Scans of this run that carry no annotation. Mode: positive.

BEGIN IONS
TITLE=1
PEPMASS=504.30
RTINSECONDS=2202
52.76 463
135.01 398
164.01 622
250.27 376
275.91 311
341.31 507
420.84 319
461.26 384
501.36 420
504.30 999
END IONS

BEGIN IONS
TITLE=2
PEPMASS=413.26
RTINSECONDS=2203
61.73 198
75.18 194
111.12 190
123.13 212
154.99 172
164.48 176
213.11 194
313.17 179
367.20 209
413.27 999
END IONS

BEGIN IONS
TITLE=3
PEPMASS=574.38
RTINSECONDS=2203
48.87 165
85.89 148
111.08 188
145.52 198
184.07 999
185.07 165
508.97 168
519.31 148
571.29 192
574.39 690
END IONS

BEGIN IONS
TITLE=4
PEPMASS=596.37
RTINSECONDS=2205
63.37 338
104.11 378
127.11 358
146.98 364
409.38 324
526.29 324
538.30 398
594.00 398
594.50 425
596.37 999
END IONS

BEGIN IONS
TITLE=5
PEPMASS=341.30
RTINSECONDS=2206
54.87 400
129.07 354
171.79 409
181.08 390
264.27 999
264.30 418
329.16 472
339.27 427
339.36 490
341.30 381
END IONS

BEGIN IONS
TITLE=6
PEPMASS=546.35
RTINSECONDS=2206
60.17 119
123.12 133
141.09 142
146.98 170
177.00 115
286.29 117
487.28 255
543.35 117
544.32 200
546.35 999
END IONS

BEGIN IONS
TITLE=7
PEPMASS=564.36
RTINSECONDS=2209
64.26 310
125.00 304
153.13 277
184.07 809
185.08 277
262.26 304
281.28 293
282.28 282
562.58 304
564.36 999
END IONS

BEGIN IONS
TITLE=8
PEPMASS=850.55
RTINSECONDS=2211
93.25 432
111.04 483
146.98 703
184.08 999
237.15 474
599.04 508
599.50 440
723.50 542
783.57 880
850.55 889
END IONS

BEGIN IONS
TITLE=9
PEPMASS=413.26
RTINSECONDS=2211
163.01 177
184.08 189
283.11 205
302.14 181
315.23 226
317.49 222
370.35 189
411.09 588
413.09 524
413.27 999
END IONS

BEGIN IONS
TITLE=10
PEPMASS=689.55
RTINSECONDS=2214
121.10 170
137.14 167
146.98 228
184.07 999
505.35 182
549.48 309
629.37 196
687.41 208
689.40 217
689.56 494
END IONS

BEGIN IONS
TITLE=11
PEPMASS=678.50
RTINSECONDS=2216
90.46 185
175.23 181
184.08 999
185.10 160
315.10 171
467.25 167
487.30 160
546.35 185
676.44 171
678.51 390
END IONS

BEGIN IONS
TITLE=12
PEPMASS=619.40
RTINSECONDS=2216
125.00 195
231.13 168
289.26 162
293.95 237
391.33 228
546.36 181
595.69 218
616.39 188
619.40 999
619.48 165
END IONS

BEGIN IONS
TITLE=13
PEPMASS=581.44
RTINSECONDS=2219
148.00 513
256.23 513
298.14 539
299.15 903
436.62 487
577.84 408
578.90 478
579.38 426
581.35 417
581.45 999
END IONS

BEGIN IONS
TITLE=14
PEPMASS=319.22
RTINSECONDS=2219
45.78 403
50.48 437
136.47 218
160.62 344
183.46 201
219.16 327
245.17 269
285.74 403
317.22 344
319.23 999
END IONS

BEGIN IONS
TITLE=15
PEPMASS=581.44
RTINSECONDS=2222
210.92 411
282.19 520
299.14 579
306.26 529
311.29 319
401.24 403
548.32 495
578.36 596
578.45 537
581.44 999
END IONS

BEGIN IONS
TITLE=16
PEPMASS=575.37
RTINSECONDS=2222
88.07 275
134.07 218
184.07 205
282.05 205
341.32 214
429.28 196
548.82 209
573.47 222
573.84 240
575.37 999
END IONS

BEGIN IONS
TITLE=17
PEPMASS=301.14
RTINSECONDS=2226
147.12 208
163.92 259
172.12 199
192.08 227
203.99 245
246.08 208
271.38 222
278.94 236
288.18 259
301.14 999
END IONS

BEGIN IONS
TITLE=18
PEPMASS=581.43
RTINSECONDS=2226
104.10 472
184.07 592
216.09 389
301.14 416
301.18 620
306.57 389
307.23 509
381.26 481
581.45 999
581.53 555
END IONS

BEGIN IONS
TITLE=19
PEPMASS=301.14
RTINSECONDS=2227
63.76 115
125.98 148
143.08 123
149.11 178
212.23 112
245.10 145
245.23 123
277.93 121
299.17 123
301.14 999
END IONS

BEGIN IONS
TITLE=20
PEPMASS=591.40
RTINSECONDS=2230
161.10 272
230.67 291
300.15 285
380.87 309
424.76 285
545.17 339
556.85 297
576.33 369
589.33 315
591.40 999
END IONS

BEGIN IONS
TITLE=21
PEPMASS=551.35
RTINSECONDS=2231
111.92 183
142.94 169
238.15 180
273.19 169
359.21 207
385.22 183
391.38 190
548.37 218
551.35 999
551.63 256
END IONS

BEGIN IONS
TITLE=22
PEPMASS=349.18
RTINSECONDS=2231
72.91 397
111.85 382
184.08 896
208.73 470
224.18 345
264.26 999
315.25 353
343.30 404
349.18 470
349.25 433
END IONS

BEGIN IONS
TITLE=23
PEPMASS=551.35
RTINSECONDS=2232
146.09 366
184.07 366
212.69 313
222.14 326
425.20 347
509.78 340
549.28 347
549.33 320
549.40 433
551.35 999
END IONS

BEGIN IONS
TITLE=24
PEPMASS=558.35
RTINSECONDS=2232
181.13 789
216.92 981
277.19 859
370.05 806
417.33 806
422.30 771
555.33 964
555.36 999
556.35 929
556.82 859
END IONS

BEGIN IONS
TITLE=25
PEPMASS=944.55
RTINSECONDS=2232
289.16 444
407.01 444
515.91 537
618.79 416
625.54 416
750.50 518
808.60 999
810.60 629
811.59 712
944.57 546
END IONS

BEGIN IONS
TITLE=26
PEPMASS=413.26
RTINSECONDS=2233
98.98 88
134.08 106
201.16 90
301.18 98
317.19 112
345.23 98
372.16 100
396.36 104
411.08 165
413.27 999
END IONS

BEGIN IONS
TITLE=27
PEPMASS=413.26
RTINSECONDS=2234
138.53 109
182.08 134
203.12 116
275.63 145
301.14 164
339.22 118
341.22 107
341.62 123
371.31 109
413.27 999
END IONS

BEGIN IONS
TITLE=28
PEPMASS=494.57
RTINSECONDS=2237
195.04 199
214.25 217
227.22 213
264.26 199
425.32 190
452.25 278
453.32 208
492.34 194
492.37 259
494.56 999
END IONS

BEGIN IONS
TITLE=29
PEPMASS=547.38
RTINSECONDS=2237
111.12 307
141.08 307
144.54 384
271.15 361
320.06 338
357.50 307
544.25 377
544.29 369
547.26 684
547.38 999
END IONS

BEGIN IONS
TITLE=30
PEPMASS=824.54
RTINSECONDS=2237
146.98 999
184.07 708
203.15 475
203.18 599
808.59 524
809.63 549
811.60 599
820.64 500
824.53 633
824.57 624
END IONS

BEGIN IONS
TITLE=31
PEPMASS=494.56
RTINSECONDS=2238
184.08 185
205.11 193
226.96 185
270.33 197
298.33 193
347.23 193
365.22 234
492.32 275
494.57 999
494.65 197
END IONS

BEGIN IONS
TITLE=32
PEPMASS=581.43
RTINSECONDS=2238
164.92 215
271.14 202
287.13 211
299.14 999
301.14 399
361.15 206
415.18 206
548.84 335
574.85 261
581.44 898
END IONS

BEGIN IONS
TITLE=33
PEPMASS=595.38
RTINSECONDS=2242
185.08 127
285.13 143
311.14 143
313.16 182
411.21 171
537.35 127
563.37 135
592.43 143
593.40 138
595.38 999
END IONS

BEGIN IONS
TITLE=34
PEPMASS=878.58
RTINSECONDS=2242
146.98 599
184.07 569
603.52 384
625.51 451
626.52 379
751.53 359
808.59 958
809.58 343
876.60 686
878.58 999
END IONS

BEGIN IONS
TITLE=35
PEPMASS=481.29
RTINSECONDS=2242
155.02 244
184.07 239
240.15 221
325.75 226
341.30 543
382.70 249
464.30 309
478.39 212
479.27 364
481.29 999
END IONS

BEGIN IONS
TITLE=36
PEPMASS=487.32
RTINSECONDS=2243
88.01 342
197.10 408
219.18 348
282.82 250
343.32 256
473.26 263
485.32 664
485.41 355
487.09 302
487.33 999
END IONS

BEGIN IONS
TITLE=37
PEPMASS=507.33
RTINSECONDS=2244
120.01 373
142.95 443
252.26 387
331.04 387
486.79 373
492.47 443
504.29 999
504.37 387
505.31 647
507.32 809
END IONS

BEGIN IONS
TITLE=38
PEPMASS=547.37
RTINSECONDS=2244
104.11 447
125.00 289
146.99 259
184.07 999
190.00 289
437.14 259
487.30 294
512.31 241
545.34 254
547.37 846
END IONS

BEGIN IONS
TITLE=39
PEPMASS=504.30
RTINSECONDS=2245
235.27 123
341.31 191
361.27 136
366.18 120
367.33 120
443.25 193
461.27 153
462.26 171
501.34 226
504.30 999
END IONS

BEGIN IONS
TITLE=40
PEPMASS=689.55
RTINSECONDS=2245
124.99 360
146.98 420
184.07 999
279.93 351
309.28 397
313.28 374
391.47 292
549.49 488
686.44 287
689.56 830
END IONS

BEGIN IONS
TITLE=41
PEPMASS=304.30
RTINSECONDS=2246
52.50 189
75.86 166
131.08 212
212.23 413
222.01 174
273.37 170
275.21 147
281.91 170
302.15 197
304.30 999
END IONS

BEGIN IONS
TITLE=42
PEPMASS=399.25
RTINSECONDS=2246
111.53 373
201.89 253
299.17 241
301.16 316
303.14 281
328.16 247
379.26 304
397.24 241
397.32 276
399.24 999
END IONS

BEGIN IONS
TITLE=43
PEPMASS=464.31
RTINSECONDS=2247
128.57 486
155.01 417
156.07 460
171.07 452
223.12 400
240.16 391
240.90 391
399.26 521
409.75 382
464.31 999
END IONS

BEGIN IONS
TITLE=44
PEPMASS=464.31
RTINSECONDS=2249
76.02 718
110.91 640
163.16 733
215.08 640
263.13 905
271.33 999
329.00 827
340.28 687
399.26 702
447.58 702
END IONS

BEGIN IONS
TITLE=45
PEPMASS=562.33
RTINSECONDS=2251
130.74 511
160.06 523
341.32 606
353.13 535
471.99 511
505.26 583
547.52 987
559.37 559
559.39 500
562.33 999
END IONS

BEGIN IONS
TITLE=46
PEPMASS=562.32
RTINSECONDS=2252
173.09 270
184.07 227
246.56 251
262.25 227
502.01 280
503.25 560
529.69 270
541.26 261
562.33 999
562.40 372
END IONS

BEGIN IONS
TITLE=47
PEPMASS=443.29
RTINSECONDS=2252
99.24 184
133.10 172
185.07 145
245.94 149
367.72 200
384.24 227
441.35 180
441.76 227
443.22 165
443.29 999
END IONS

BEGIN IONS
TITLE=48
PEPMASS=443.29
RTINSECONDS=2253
229.21 129
242.16 102
243.13 99
308.14 108
308.69 152
319.05 140
403.02 111
417.30 111
441.33 114
443.30 999
END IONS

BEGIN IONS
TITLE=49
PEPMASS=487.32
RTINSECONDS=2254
287.15 239
288.13 271
312.32 260
341.38 298
343.31 420
423.28 340
466.33 452
484.33 308
485.33 510
487.32 999
END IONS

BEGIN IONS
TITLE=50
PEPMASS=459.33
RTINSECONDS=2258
54.51 33
183.57 154
212.61 33
275.18 165
457.27 187
457.33 176
457.54 192
459.33 999
END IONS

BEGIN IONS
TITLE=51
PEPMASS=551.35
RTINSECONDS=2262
127.03 72
184.07 170
200.11 72
343.31 90
488.27 102
489.29 104
548.36 472
549.36 183
551.35 999
551.43 87
END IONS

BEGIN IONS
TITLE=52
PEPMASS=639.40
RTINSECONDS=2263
146.98 174
487.28 297
505.32 167
521.45 170
538.36 205
546.35 419
547.35 228
636.88 181
639.41 999
639.51 208
END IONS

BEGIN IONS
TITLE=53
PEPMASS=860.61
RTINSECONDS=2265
146.98 427
184.07 999
673.53 415
677.54 559
677.63 333
678.56 452
681.61 333
801.57 364
858.58 358
860.60 597
END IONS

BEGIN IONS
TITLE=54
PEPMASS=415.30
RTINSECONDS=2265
95.56 177
100.49 167
168.70 209
197.40 130
234.12 195
298.01 177
413.27 339
413.30 404
415.23 190
415.30 999
END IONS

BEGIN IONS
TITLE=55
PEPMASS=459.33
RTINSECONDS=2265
127.04 382
210.11 426
277.85 419
355.20 367
400.27 220
456.19 309
457.28 646
457.29 323
457.35 257
459.32 999
END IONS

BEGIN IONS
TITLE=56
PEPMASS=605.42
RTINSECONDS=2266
119.09 204
262.06 213
285.28 234
424.27 204
556.28 225
602.51 293
603.40 208
603.43 501
603.51 323
605.41 999
END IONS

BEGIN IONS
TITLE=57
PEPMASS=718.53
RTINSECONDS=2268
111.12 212
184.07 999
185.08 298
280.28 240
575.50 290
576.50 443
577.52 831
578.52 413
579.52 201
718.54 237
END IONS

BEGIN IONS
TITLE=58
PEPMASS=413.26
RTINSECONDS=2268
151.08 339
190.11 382
195.41 443
301.14 408
328.37 339
369.35 487
411.23 374
411.30 408
413.27 999
413.33 330
END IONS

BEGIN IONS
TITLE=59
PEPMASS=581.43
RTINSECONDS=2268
195.01 190
299.13 320
299.14 170
299.15 230
390.26 198
419.28 178
512.22 174
542.37 206
546.38 170
581.44 999
END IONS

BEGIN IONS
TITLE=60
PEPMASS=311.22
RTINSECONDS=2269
133.11 164
243.96 142
273.26 100
279.15 173
295.17 115
309.14 191
309.25 94
311.11 133
311.22 999
311.26 327
END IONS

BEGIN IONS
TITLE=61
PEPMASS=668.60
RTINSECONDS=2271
88.69 305
146.98 252
152.06 268
185.08 431
283.27 694
311.30 999
312.30 273
546.35 347
665.42 321
668.60 899
END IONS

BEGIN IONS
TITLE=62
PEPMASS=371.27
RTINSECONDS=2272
87.42 288
147.12 288
165.11 320
225.70 282
270.19 288
331.10 233
368.28 277
369.24 396
371.21 391
371.28 999
END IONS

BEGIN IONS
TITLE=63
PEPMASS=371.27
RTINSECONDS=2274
71.90 172
129.05 169
308.29 159
329.24 162
333.26 169
368.20 169
369.28 235
369.35 162
371.28 999
371.33 182
END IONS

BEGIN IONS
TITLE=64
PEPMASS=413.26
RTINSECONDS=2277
95.09 170
171.86 163
295.55 166
301.14 189
341.13 147
356.12 140
369.88 137
377.30 153
411.34 170
413.26 999
END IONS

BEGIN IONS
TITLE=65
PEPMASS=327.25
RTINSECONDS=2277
89.38 227
189.13 193
212.78 203
226.28 212
268.26 246
285.28 251
324.79 246
325.24 256
327.14 227
327.25 999
END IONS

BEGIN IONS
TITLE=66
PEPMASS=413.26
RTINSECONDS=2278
62.47 259
113.13 238
131.11 265
190.12 216
301.13 292
345.23 221
350.24 265
411.25 259
413.27 999
413.34 211
END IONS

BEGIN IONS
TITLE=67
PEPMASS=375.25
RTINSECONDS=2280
133.03 347
261.18 341
263.13 275
263.15 311
282.27 311
329.24 317
372.27 497
373.29 317
375.21 335
375.25 999
END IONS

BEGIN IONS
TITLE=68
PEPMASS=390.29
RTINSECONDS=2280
77.55 275
111.51 233
151.10 275
215.14 301
283.28 206
339.22 222
360.64 233
369.31 206
388.15 217
390.30 999
END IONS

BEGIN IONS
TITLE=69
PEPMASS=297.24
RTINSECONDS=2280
147.10 210
186.89 169
209.22 263
209.69 298
220.53 129
295.15 275
295.20 269
297.16 175
297.19 187
297.24 999
END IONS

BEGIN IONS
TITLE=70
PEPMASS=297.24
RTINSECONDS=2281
123.12 205
141.12 166
181.12 175
221.52 269
253.16 145
257.05 149
274.17 145
281.17 175
295.19 137
297.24 999
END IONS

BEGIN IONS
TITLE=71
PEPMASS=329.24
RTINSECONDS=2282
100.08 205
134.95 230
199.97 271
226.21 205
259.45 246
293.28 200
310.31 200
327.20 205
327.25 999
329.24 768
END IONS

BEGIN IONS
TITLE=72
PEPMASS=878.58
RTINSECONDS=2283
146.98 884
625.51 870
626.51 704
749.50 618
751.53 726
876.46 999
876.56 762
878.56 733
878.57 589
878.58 841
END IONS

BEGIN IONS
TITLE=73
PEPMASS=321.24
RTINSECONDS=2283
50.87 261
188.12 485
191.11 391
276.20 405
303.03 304
318.34 195
318.58 166
319.23 492
321.13 217
321.24 999
END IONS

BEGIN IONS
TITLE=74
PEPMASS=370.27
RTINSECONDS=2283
99.02 319
105.06 384
107.09 319
147.08 319
148.11 326
193.16 449
238.10 420
265.12 470
265.76 319
370.27 999
END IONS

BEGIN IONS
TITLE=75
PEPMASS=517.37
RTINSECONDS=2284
247.07 249
278.29 258
460.04 220
476.29 211
515.29 277
515.36 220
515.39 502
517.30 403
517.37 999
517.45 244
END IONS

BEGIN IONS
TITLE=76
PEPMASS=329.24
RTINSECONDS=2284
103.39 477
148.97 403
165.71 367
177.17 431
226.07 385
240.26 431
263.18 376
311.15 367
327.25 898
329.24 999
END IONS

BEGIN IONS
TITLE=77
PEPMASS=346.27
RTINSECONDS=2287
147.11 162
182.12 179
184.07 205
211.07 171
218.00 286
279.10 175
344.20 158
346.23 209
346.27 999
346.37 175
END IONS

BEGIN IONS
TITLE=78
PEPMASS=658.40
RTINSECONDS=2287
167.99 381
184.07 681
271.19 472
293.18 363
475.33 409
484.40 436
500.33 372
600.37 463
656.42 663
658.40 999
END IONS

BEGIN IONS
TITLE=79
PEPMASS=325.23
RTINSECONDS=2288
111.12 365
130.46 276
149.14 320
165.17 276
249.86 268
263.25 268
285.27 291
323.14 276
325.24 999
325.33 388
END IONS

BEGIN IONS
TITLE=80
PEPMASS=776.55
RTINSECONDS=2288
146.98 564
184.08 999
575.47 161
575.50 178
741.56 141
773.51 236
773.62 213
774.52 180
774.59 251
776.56 203
END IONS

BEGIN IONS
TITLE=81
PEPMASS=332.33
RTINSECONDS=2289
153.05 372
182.06 454
201.98 336
230.91 463
240.27 363
240.91 400
330.24 481
332.15 372
332.22 309
332.33 999
END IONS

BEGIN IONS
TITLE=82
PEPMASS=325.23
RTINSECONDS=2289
84.13 219
112.43 205
214.50 247
226.21 205
232.57 247
264.26 224
308.29 200
323.25 243
325.16 366
325.23 999
END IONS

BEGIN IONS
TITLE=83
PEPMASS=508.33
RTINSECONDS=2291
225.50 216
264.27 212
337.33 269
367.33 700
421.20 322
447.29 416
472.87 212
490.33 284
506.30 261
508.33 999
END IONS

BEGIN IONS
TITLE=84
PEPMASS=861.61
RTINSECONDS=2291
155.16 178
184.07 999
257.12 172
674.52 181
677.55 306
678.54 313
726.53 221
857.57 211
858.58 224
861.62 251
END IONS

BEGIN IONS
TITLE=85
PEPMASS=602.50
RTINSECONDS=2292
113.07 299
277.71 325
280.25 375
427.37 337
472.49 325
565.32 274
596.72 286
600.39 395
602.38 286
602.52 999
END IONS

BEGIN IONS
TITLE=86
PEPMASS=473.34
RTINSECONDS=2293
122.10 264
172.99 203
180.05 223
359.21 213
470.20 218
470.28 264
470.33 223
471.23 203
471.34 269
473.34 999
END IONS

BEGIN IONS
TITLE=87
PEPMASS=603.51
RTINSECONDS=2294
212.10 210
277.17 301
308.06 272
332.21 227
393.70 272
501.99 255
518.37 227
601.46 431
603.40 358
603.51 999
END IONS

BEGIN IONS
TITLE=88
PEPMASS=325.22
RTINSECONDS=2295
164.83 200
164.87 283
165.42 208
190.17 308
197.08 408
285.28 333
323.25 791
323.30 200
325.16 250
325.23 999
END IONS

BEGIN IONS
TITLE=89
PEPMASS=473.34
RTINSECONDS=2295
127.03 167
172.97 143
213.17 139
256.90 160
470.48 143
471.31 359
473.18 136
473.29 136
473.35 999
473.41 146
END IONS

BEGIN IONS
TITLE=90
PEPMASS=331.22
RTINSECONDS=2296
91.05 349
183.57 272
184.06 319
189.02 319
240.27 290
241.29 360
293.29 355
329.21 272
329.24 999
331.22 881
END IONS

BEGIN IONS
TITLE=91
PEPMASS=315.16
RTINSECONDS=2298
55.12 355
75.32 347
84.03 405
170.00 396
189.01 305
245.09 371
313.14 297
313.23 322
315.16 999
315.22 363
END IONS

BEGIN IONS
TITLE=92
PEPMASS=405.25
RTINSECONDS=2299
67.02 297
74.66 278
172.09 246
239.13 242
333.15 356
335.18 310
343.18 310
375.20 278
402.75 255
405.25 999
END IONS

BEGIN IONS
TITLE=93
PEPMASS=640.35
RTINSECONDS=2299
203.07 462
244.67 479
283.27 462
513.30 579
524.01 479
572.36 839
606.87 512
637.50 571
638.41 470
640.42 999
END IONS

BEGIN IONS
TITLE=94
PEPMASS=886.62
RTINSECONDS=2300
90.02 462
184.07 795
553.29 439
617.44 431
701.54 530
704.57 416
850.58 462
882.58 507
884.61 598
886.62 999
END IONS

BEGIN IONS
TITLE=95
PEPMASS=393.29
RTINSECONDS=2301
141.83 189
149.02 370
184.07 165
185.07 214
216.72 238
281.19 161
359.30 201
364.34 165
391.16 173
393.30 999
END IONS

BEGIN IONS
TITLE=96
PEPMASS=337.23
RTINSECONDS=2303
121.10 254
256.26 585
257.27 296
289.12 248
335.23 319
335.34 219
337.10 201
337.20 272
337.24 999
337.29 284
END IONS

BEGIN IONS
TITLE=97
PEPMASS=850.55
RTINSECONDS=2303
146.98 999
184.08 609
361.91 350
599.50 533
671.51 436
723.48 533
781.53 320
782.56 776
848.56 350
850.55 725
END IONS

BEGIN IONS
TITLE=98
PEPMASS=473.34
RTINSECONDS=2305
153.00 160
240.89 143
256.10 172
379.21 184
404.25 176
408.36 143
471.30 151
471.33 262
471.36 160
473.34 999
END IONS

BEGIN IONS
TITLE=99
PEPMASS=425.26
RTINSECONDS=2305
156.04 221
172.11 204
215.09 342
271.07 210
287.09 215
308.60 221
360.04 221
423.35 237
425.21 232
425.26 999
END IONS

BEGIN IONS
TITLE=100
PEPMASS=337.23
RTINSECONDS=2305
144.13 217
145.81 174
184.07 246
191.11 212
194.07 208
256.26 212
257.27 174
285.13 183
337.06 193
337.23 999
END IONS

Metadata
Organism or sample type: Mus musculus
MS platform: maXis
Material: intestine
Data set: Autism MIA mouse model 20140808
